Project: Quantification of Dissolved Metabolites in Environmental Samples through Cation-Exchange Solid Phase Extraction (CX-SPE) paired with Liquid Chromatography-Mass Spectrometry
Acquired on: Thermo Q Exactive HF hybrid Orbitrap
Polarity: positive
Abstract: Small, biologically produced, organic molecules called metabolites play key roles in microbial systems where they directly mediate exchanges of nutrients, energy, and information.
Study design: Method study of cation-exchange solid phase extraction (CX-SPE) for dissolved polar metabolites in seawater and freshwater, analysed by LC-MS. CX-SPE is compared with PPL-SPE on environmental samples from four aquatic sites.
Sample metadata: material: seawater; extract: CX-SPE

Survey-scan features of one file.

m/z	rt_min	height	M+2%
97.102	0.04	1.3e5	-
186.022	0.04	1.2e5	-
109.101	0.04	1.2e5	-
137.132	0.04	7.7e4	-
159.027	0.04	7.3e4	-
111.117	0.04	6.9e4	-
239.237	0.04	5.5e4	-
124.039	0.07	1.4e5	-
130.050	0.07	1.4e5	-
122.060	0.07	1.4e5	-
227.415	0.09	4.8e4	-
75.995	0.10	5.4e4	-
213.160	0.10	4.2e4	-
284.197	0.14	9.0e4	-
100.087	0.14	7.1e4	-
533.350	0.14	5.9e4	-
394.189	0.14	5.5e4	-
256.133	0.15	5.0e4	-
294.010	0.15	3.1e4	-
297.192	0.15	2.8e4	-
139.018	0.15	2.8e4	-
352.260	0.15	2.7e4	-
398.217	0.15	2.5e4	-
398.125	0.17	8.2e4	-
252.138	0.17	6.1e4	-
336.326	0.17	5.5e4	-
334.002	0.17	4.1e4	-
298.176	0.17	3.3e4	-
591.403	0.17	2.5e4	-
398.265	0.18	5.3e4	-
220.133	0.18	2.8e4	-
297.050	0.20	6.9e4	-
445.383	0.20	4.6e4	-
312.276	0.20	4.4e4	-
302.223	0.20	3.1e4	-
198.149	0.20	2.3e4	-
158.081	0.20	2.2e4	-
382.222	0.20	2.0e4	-
127.075	0.20	1.7e4	-
442.275	0.22	7.0e4	-
